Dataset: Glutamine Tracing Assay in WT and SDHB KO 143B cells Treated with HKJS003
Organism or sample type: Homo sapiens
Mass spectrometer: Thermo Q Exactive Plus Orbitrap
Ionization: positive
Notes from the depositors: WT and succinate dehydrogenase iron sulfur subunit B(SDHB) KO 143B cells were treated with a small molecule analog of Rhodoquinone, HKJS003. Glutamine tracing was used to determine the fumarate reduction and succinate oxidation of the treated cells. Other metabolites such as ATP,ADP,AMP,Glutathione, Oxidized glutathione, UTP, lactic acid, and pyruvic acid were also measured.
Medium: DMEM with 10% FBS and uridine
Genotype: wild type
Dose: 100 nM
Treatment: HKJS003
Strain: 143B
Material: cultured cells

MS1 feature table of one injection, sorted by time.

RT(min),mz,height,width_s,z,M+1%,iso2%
2.07,391.341,1.5e5,9,-,-,-
2.07,84.732,1.4e5,19,-,-,-
2.07,728.522,1.4e5,12,1,57,-
2.07,87.398,1.3e5,17,-,-,-
2.07,81.393,1.3e5,16,-,-,-
2.07,84.284,1.2e5,16,-,-,-
2.07,799.604,1.1e5,12,-,-,-
2.07,816.589,1.1e5,13,-,-,-
2.07,78.504,9.7e4,13,-,-,-
2.07,754.573,9.2e4,17,-,-,-
2.07,88.289,8.8e4,17,-,-,-
2.07,468.390,8.2e4,17,-,-,-
2.07,864.645,8.1e4,12,-,-,-
2.07,81.171,6.9e4,7,-,-,-
2.07,79.953,6.9e4,13,-,-,-
2.07,82.952,6.8e4,19,-,-,-
2.07,190.145,6.1e4,9,-,-,-
2.07,319.285,5.6e4,16,-,-,-
2.07,82.843,5.5e4,13,-,-,-
2.09,171.138,2.8e5,10,-,-,-
2.09,246.152,1.9e5,10,-,-,-
2.09,692.523,1.6e5,14,-,-,-
2.09,308.280,1.6e5,7,-,-,-
2.09,432.238,1.4e5,12,-,-,-
2.09,159.065,1.4e5,6,-,-,-
2.09,291.253,1.3e5,9,-,-,-
2.09,714.565,1.1e5,9,-,-,-
2.09,83.067,1.0e5,20,-,-,-
2.09,776.643,8.2e4,29,-,-,-
2.09,109.102,8.1e4,40,-,-,-
2.09,436.400,7.4e4,14,-,-,-
2.09,85.846,5.7e4,20,-,-,-
2.09,88.513,5.2e4,10,-,-,-
2.11,243.183,2.9e5,9,-,-,-
2.11,800.616,2.3e5,22,1,63,-
2.11,387.180,2.2e5,9,1,26,-
2.11,294.228,1.7e5,6,-,-,-
2.11,277.201,1.6e5,10,-,-,-
2.11,345.275,1.5e5,7,-,-,-
2.11,664.528,1.5e5,14,1,40,-
2.11,776.581,1.4e5,10,1,63,-
2.11,404.207,1.3e5,7,-,-,-
2.11,331.227,1.3e5,7,-,-,-
2.11,125.000,1.0e5,14,-,-,-
2.11,316.321,6.2e4,9,-,-,-
2.11,752.626,5.9e4,13,-,-,-
2.11,87.623,5.6e4,7,-,-,-
2.14,367.132,3.5e5,7,1,20,-
2.14,798.634,2.8e5,23,1,50,-
2.14,850.667,4.5e4,13,-,-,-
2.16,721.592,2.7e5,23,-,-,-
2.16,228.196,2.1e5,30,-,-,-
2.16,550.351,1.4e5,10,-,-,-
2.16,78.175,1.3e5,9,-,-,-
2.16,524.299,1.3e5,9,-,-,-
2.16,140.011,1.2e5,12,-,-,-
2.16,343.227,1.2e5,9,-,-,-
2.16,155.047,8.0e4,6,-,-,-
2.16,634.481,7.9e4,10,-,-,-
2.16,361.237,7.4e4,10,-,-,-
2.16,614.181,6.8e4,25,-,-,-
2.19,183.078,4.7e5,7,-,-,-
2.19,675.544,4.0e5,13,1,42,18
2.19,98.985,1.9e5,10,-,-,-
2.19,761.618,9.8e4,17,-,-,-
2.19,572.335,7.1e4,6,-,-,-
2.19,78.286,6.1e4,13,-,-,-
2.19,87.624,5.7e4,16,-,-,-
2.19,636.496,5.3e4,9,-,-,-
2.19,157.989,4.4e4,6,-,-,-
2.21,272.131,4.2e5,9,-,-,-
2.21,689.559,1.7e5,16,-,-,-
2.21,494.361,8.8e4,13,-,-,-
2.21,121.101,5.0e4,16,-,-,-
2.23,758.222,3.1e5,35,-,-,-
2.23,759.223,2.6e5,43,-,-,-
2.23,436.355,2.4e5,9,-,-,-
2.23,269.165,1.7e5,10,-,-,-
2.23,221.154,1.4e5,9,-,-,-
2.23,123.081,1.4e5,23,-,-,-
2.23,568.340,1.3e5,7,-,-,-
2.23,480.309,1.3e5,10,-,-,-
2.23,546.356,1.3e5,9,-,-,-
2.23,506.361,1.1e5,10,-,-,-
2.23,550.387,9.5e4,7,-,-,-
2.23,570.355,9.0e4,9,-,-,-
2.23,95.086,8.7e4,29,-,-,-
2.23,800.651,8.1e4,27,-,-,-
2.23,731.606,6.4e4,16,-,-,-
2.23,762.219,5.4e4,20,-,-,-
2.26,434.339,4.8e5,10,1,30,-
2.26,508.377,4.2e5,13,1,29,-
2.26,510.392,3.8e5,12,1,28,-
2.26,400.342,3.0e5,10,1,23,-
2.26,307.111,2.5e5,9,-,-,-
2.26,426.358,2.2e5,10,-,-,-
2.26,520.339,1.9e5,12,-,-,-
2.26,189.069,1.7e5,7,-,-,-
2.26,466.329,1.4e5,14,-,-,-
2.26,204.105,1.4e5,7,-,-,-
2.26,482.325,1.3e5,16,-,-,-
2.26,142.032,1.2e5,9,-,-,-
2.26,816.642,1.2e5,27,-,-,-
2.26,161.042,1.0e5,9,-,-,-
2.26,408.195,9.5e4,6,-,-,-
2.26,438.298,9.0e4,10,-,-,-
2.26,422.174,8.9e4,9,-,-,-
2.26,251.164,8.0e4,16,-,-,-
2.26,399.358,6.7e4,6,-,-,-
2.26,502.293,6.2e4,9,-,-,-
2.28,480.345,3.4e5,10,1,27,-
2.28,544.340,2.5e5,9,-,-,-
2.28,251.185,2.3e5,7,-,-,-
2.28,373.062,2.2e5,7,-,-,-
2.28,317.189,2.0e5,9,-,-,-
2.28,814.687,1.9e5,23,-,-,-
2.28,288.290,1.6e5,19,-,-,-
2.28,510.357,1.2e5,10,-,-,-
2.28,811.667,1.2e5,22,1,51,-
2.28,398.327,1.1e5,10,-,-,-
2.28,508.342,8.8e4,13,-,-,-
2.28,97.065,8.0e4,22,-,-,-
2.28,785.652,6.5e4,19,-,-,-
2.28,571.261,5.7e4,20,-,-,-
2.31,494.324,3.5e5,10,1,31,-
2.31,408.324,1.2e5,10,-,-,-
2.31,216.196,1.0e5,7,-,-,-
2.31,500.353,9.9e4,9,-,-,-
2.31,564.359,6.4e4,12,-,-,-
2.31,816.701,5.1e4,19,-,-,-
2.31,518.322,4.8e4,6,-,-,-
2.33,371.327,1.9e5,9,-,-,-
2.33,372.310,1.1e5,7,-,-,-
2.33,787.666,6.2e4,17,-,-,-
2.33,491.361,5.9e4,6,-,-,-
2.35,180.102,4.9e5,9,-,-,-
2.35,813.684,3.4e5,23,-,-,-
2.35,120.081,2.6e5,9,-,-,-
2.35,303.174,1.9e5,7,-,-,-
2.35,274.274,1.5e5,13,-,-,-
2.35,146.118,1.5e5,9,-,-,-
2.35,230.248,1.3e5,9,-,-,-
2.35,198.185,5.0e4,13,-,-,-
2.35,835.239,4.7e4,96,-,-,-
2.38,244.191,3.7e5,7,-,-,-
2.38,468.309,2.3e5,9,-,-,-
2.38,298.274,2.0e5,10,-,-,-
2.38,760.221,1.8e5,49,-,-,-
2.38,190.050,1.6e5,12,-,-,-
2.38,476.307,1.5e5,9,-,-,-
2.38,815.695,1.0e5,22,-,-,-
2.38,280.264,9.5e4,10,-,-,-
2.38,289.249,6.2e4,6,-,-,-
2.38,272.107,5.9e4,9,-,-,-
2.40,432.281,1.8e5,9,-,-,-
2.40,832.241,1.5e5,80,-,-,-
2.40,190.090,7.8e4,6,-,-,-
2.40,188.144,6.8e4,12,-,-,-
2.40,193.144,6.7e4,6,-,-,-
2.40,130.164,6.2e4,16,-,-,-
2.40,190.032,4.8e4,15,-,-,-
2.43,164.074,2.6e5,9,-,-,-
2.43,388.254,2.4e5,9,-,-,-
2.43,240.232,1.4e5,10,-,-,-
2.43,272.258,1.2e5,10,-,-,-
2.43,286.274,6.6e4,10,-,-,-
2.43,708.511,3.9e4,9,-,-,-
2.45,219.113,4.0e5,9,-,-,-
2.45,833.241,1.4e5,65,1,69,-
2.45,246.243,1.2e5,9,-,-,-
2.45,202.217,1.1e5,7,-,-,-
2.45,761.221,9.9e4,32,-,-,-
2.45,245.186,9.3e4,7,-,-,-
2.45,316.285,7.0e4,10,-,-,-
2.45,147.048,5.4e4,6,-,-,-
2.45,153.091,3.3e4,32,-,-,-
2.48,202.086,3.7e5,9,-,-,-
2.48,344.228,3.1e5,7,-,-,-
2.48,265.130,1.0e5,7,-,-,-
2.48,138.091,8.7e4,32,-,-,-
2.48,212.165,8.1e4,6,-,-,-
2.48,212.118,7.2e4,99,-,-,-
2.48,313.176,6.5e4,26,-,-,-
2.48,424.363,5.5e4,145,-,-,-
2.48,254.248,5.3e4,9,-,-,-
2.48,342.239,4.9e4,6,-,-,-
2.50,300.202,3.0e5,6,-,-,-
2.50,283.175,2.2e5,6,-,-,-
2.50,302.305,2.1e5,10,1,23,-
2.50,184.061,1.8e5,6,-,-,-
2.50,284.197,1.6e5,16,-,-,-
2.50,302.196,8.5e4,7,-,-,-
2.50,185.201,4.6e4,23,-,-,-
2.50,119.084,4.3e4,29,-,-,-
2.50,210.113,3.2e4,28,-,-,-
2.52,239.139,4.3e5,12,-,-,-
2.52,528.180,3.7e5,6,-,-,-
2.52,196.097,3.7e5,9,1,13,-
2.52,573.238,3.3e5,4,-,-,-
2.52,353.117,2.3e5,6,-,-,-
2.52,261.069,2.2e5,4,-,-,-
2.52,194.081,2.1e5,29,-,-,-
2.52,256.176,1.8e5,6,-,-,-
2.52,600.288,1.6e5,6,-,-,-
2.52,231.170,1.3e5,6,-,-,-
2.52,222.112,1.2e5,9,-,-,-
2.52,136.076,1.2e5,12,-,-,-
2.52,134.064,8.2e4,41,-,-,-
2.52,137.060,7.8e4,6,-,-,-
2.52,198.149,5.9e4,7,-,-,-
2.52,179.070,5.1e4,6,-,-,-
2.52,167.107,5.0e4,55,-,-,-
2.52,326.378,4.7e4,17,-,-,-
2.52,202.108,4.4e4,70,-,-,-
2.52,207.018,2.9e4,13,-,-,-
2.55,186.113,1.0e5,13,-,-,-
2.55,499.277,9.1e4,7,-,-,-
2.55,292.108,8.5e4,12,-,-,-
2.55,229.155,4.9e4,13,-,-,-
2.55,133.086,4.3e4,20,-,-,-
2.57,515.170,7.3e4,9,-,-,-
2.57,352.075,4.0e4,13,-,-,-
2.57,213.149,3.7e4,7,-,-,-
2.57,184.133,3.1e4,29,-,-,-
2.60,130.164,6.4e4,58,-,-,-
2.60,120.102,4.1e4,45,-,-,-
2.60,156.113,3.0e4,16,-,-,-
2.62,186.059,1.2e5,31,-,-,-
2.62,85.077,5.9e4,205,-,-,-
2.62,209.154,4.8e4,51,-,-,-
2.62,166.065,3.7e4,12,-,-,-
2.62,214.099,3.3e4,28,-,-,-
2.62,185.129,2.8e4,39,-,-,-
2.64,223.123,1.7e5,16,-,-,-
2.64,204.069,5.3e4,29,-,-,-
2.64,119.085,4.5e4,49,-,-,-
2.67,558.277,6.8e4,36,-,-,-
2.67,104.037,3.0e4,13,-,-,-
2.67,121.040,2.6e4,19,-,-,-
2.69,160.069,6.6e4,10,-,-,-
2.69,235.081,4.3e4,22,-,-,-
2.69,227.164,3.0e4,10,-,-,-
2.69,425.138,2.7e4,13,-,-,-
2.69,235.098,2.6e4,12,-,-,-
2.72,267.145,3.5e5,22,1,16,-
2.72,167.154,2.0e5,6,-,-,-
2.72,140.069,6.6e4,9,-,-,-
2.72,183.092,6.4e4,15,-,-,-
2.72,132.081,5.1e4,54,-,-,-
2.72,134.072,4.6e4,13,-,-,-
2.72,142.098,3.8e4,129,-,-,-
2.72,220.170,3.7e4,26,-,-,-
2.72,83.086,3.6e4,12,-,-,-
2.72,150.128,3.6e4,19,-,-,-
2.72,81.070,2.9e4,16,-,-,-
2.72,546.401,2.7e4,15,-,-,-
2.72,220.206,2.2e4,15,-,-,-
2.74,192.138,1.3e5,48,-,-,-
2.74,107.967,6.4e4,105,-,-,-
2.74,146.154,4.7e4,128,-,-,-
2.74,118.082,4.6e4,44,-,-,-
2.74,130.065,4.2e4,19,-,-,-
2.74,161.073,4.1e4,7,-,-,-
2.74,203.184,3.3e4,9,-,-,-
2.74,321.087,2.6e4,25,-,-,-
2.74,678.480,2.2e4,19,-,-,-
2.77,178.115,4.8e4,28,-,-,-
2.77,213.123,3.8e4,25,-,-,-
2.77,762.220,3.2e4,26,-,-,-
2.77,236.165,3.1e4,19,-,-,-
2.77,186.222,3.0e4,17,-,-,-
2.77,163.123,2.6e4,13,-,-,-
2.81,139.988,3.2e4,29,-,-,-
2.81,113.060,3.1e4,12,-,-,-
2.81,148.087,2.6e4,9,-,-,-
2.81,559.281,2.5e4,12,-,-,-
2.84,162.058,3.5e5,29,-,-,-
2.84,332.331,1.0e5,29,-,-,-
2.84,172.097,8.3e4,29,-,-,-
2.84,141.066,3.4e4,10,-,-,-
2.84,339.264,3.2e4,20,-,-,-
2.84,533.443,3.0e4,12,-,-,-
2.84,201.160,2.4e4,23,-,-,-
2.84,163.075,2.4e4,22,-,-,-
2.86,169.076,3.6e5,13,1,9,-
2.86,138.103,2.9e4,28,-,-,-
2.89,168.123,5.1e4,29,-,-,-
2.89,358.234,3.8e4,17,-,-,-
2.89,84.045,3.8e4,33,-,-,-
2.89,145.032,3.1e4,16,-,-,-
2.89,223.169,2.9e4,29,-,-,-
2.89,126.055,2.7e4,19,-,-,-
2.89,184.181,2.2e4,10,-,-,-
2.91,536.374,5.0e4,136,-,-,-
2.91,150.092,4.0e4,119,-,-,-
2.94,151.097,3.2e5,36,-,-,-
2.94,154.123,4.6e4,47,-,-,-
2.94,156.150,3.0e4,16,-,-,-
2.96,89.060,5.3e4,77,-,-,-
2.96,291.102,5.0e4,26,-,-,-
2.96,165.102,3.4e4,38,-,-,-
2.96,340.394,2.8e4,23,-,-,-
2.96,72.045,2.6e4,19,-,-,-
2.98,130.154,5.3e4,17,-,-,-
2.98,232.191,2.8e4,13,-,-,-
2.98,182.118,2.6e4,17,-,-,-
2.98,133.086,2.4e4,10,-,-,-
3.01,263.082,6.2e4,36,-,-,-
3.01,108.081,3.9e4,54,-,-,-
3.01,159.100,3.5e4,29,-,-,-
3.01,202.144,3.3e4,9,-,-,-
3.01,546.401,3.0e4,7,-,-,-
3.01,97.065,2.6e4,19,-,-,-
3.01,175.087,2.3e4,10,-,-,-
3.03,130.087,2.0e5,29,-,-,-
3.03,312.363,9.8e4,51,-,-,-
3.03,284.331,7.3e4,29,-,-,-
3.03,135.103,5.8e4,19,-,-,-
3.03,137.059,5.1e4,26,-,-,-
3.03,538.390,4.2e4,35,-,-,-
3.03,234.185,3.4e4,26,-,-,-
3.03,324.217,3.1e4,9,-,-,-
3.03,140.126,2.6e4,7,-,-,-
3.03,122.060,2.5e4,12,-,-,-
3.06,299.094,3.9e5,17,-,-,-
3.06,304.300,2.4e5,20,-,-,-
3.06,301.088,2.1e5,19,-,-,-
3.06,161.071,1.5e5,13,-,-,-
3.06,283.122,1.4e5,33,-,-,-
3.06,206.139,1.4e5,16,-,-,-
3.06,416.374,8.4e4,148,-,-,-
3.06,171.186,7.8e4,33,-,-,-
3.06,302.085,6.2e4,23,-,-,-
3.06,132.166,4.3e4,47,-,-,-
3.06,136.100,4.2e4,19,-,-,-
3.06,137.071,4.1e4,138,-,-,-
3.06,156.077,3.3e4,36,-,-,-
3.06,269.248,3.2e4,13,-,-,-
3.06,140.068,2.6e4,25,-,-,-
3.08,906.259,6.9e4,80,1,91,90
3.08,186.149,3.4e4,76,-,-,-
3.08,509.185,3.3e4,13,-,-,-
3.11,218.081,1.8e5,31,-,-,-
3.11,178.115,6.5e4,23,-,-,-
3.11,369.429,3.9e4,120,-,-,-
3.11,147.055,3.4e4,52,-,-,-
3.11,351.330,3.3e4,35,-,-,-
3.11,571.461,3.0e4,26,-,-,-
3.13,192.069,9.4e4,25,-,-,-
3.13,305.303,5.2e4,28,-,-,-
3.13,186.004,4.2e4,90,-,-,-
3.13,527.435,4.1e4,42,-,-,-
3.13,118.091,3.8e4,23,-,-,-
3.15,337.144,5.9e4,157,-,-,-
3.15,909.258,3.3e4,31,-,-,-
3.15,363.311,3.1e4,17,-,-,-
3.15,166.123,3.1e4,9,-,-,-
3.15,634.453,3.1e4,41,-,-,-
3.15,385.178,2.5e4,10,-,-,-
3.18,130.154,6.8e4,32,-,-,-
3.18,118.082,5.0e4,10,-,-,-
3.18,265.130,3.6e4,16,-,-,-
3.18,164.120,2.5e4,10,-,-,-
3.20,358.234,3.3e4,32,-,-,-
3.20,272.259,3.0e4,25,-,-,-
3.23,141.102,5.2e4,142,-,-,-
3.23,260.186,4.8e4,41,-,-,-
3.23,144.102,4.1e4,77,-,-,-
3.23,208.133,3.6e4,51,-,-,-
3.23,615.487,3.1e4,12,-,-,-
3.23,114.055,2.9e4,19,-,-,-
3.23,590.427,2.8e4,29,-,-,-
3.23,398.174,2.5e4,12,-,-,-
3.25,146.060,3.0e5,13,-,-,-
3.25,123.050,7.0e4,9,-,-,-
3.25,244.264,5.8e4,32,-,-,-
3.25,556.442,3.1e4,47,-,-,-
3.28,120.048,1.7e5,16,-,-,-
3.28,235.119,4.3e4,23,-,-,-
3.28,82.066,4.1e4,77,-,-,-
3.28,133.064,3.3e4,17,-,-,-
3.28,406.263,3.1e4,20,-,-,-
3.28,156.150,2.9e4,9,-,-,-
3.28,230.175,2.3e4,20,-,-,-
3.30,355.063,2.5e5,13,1,21,-
3.30,124.053,1.1e5,12,-,-,-
3.30,164.082,7.3e4,15,-,-,-
3.30,150.059,4.6e4,35,-,-,-
3.30,177.113,3.7e4,81,-,-,-
3.30,523.601,3.6e4,35,-,-,-
3.30,256.176,2.8e4,9,-,-,-
3.30,232.191,2.4e4,15,-,-,-
3.32,237.135,1.4e5,17,-,-,-
3.32,196.133,7.3e4,67,-,-,-
3.32,119.061,6.9e4,16,-,-,-
3.32,167.084,6.1e4,13,-,-,-
3.32,131.156,4.6e4,136,-,-,-
3.32,170.118,4.5e4,97,-,-,-
3.32,80.021,4.4e4,17,-,-,-
3.32,228.123,3.7e4,7,-,-,-
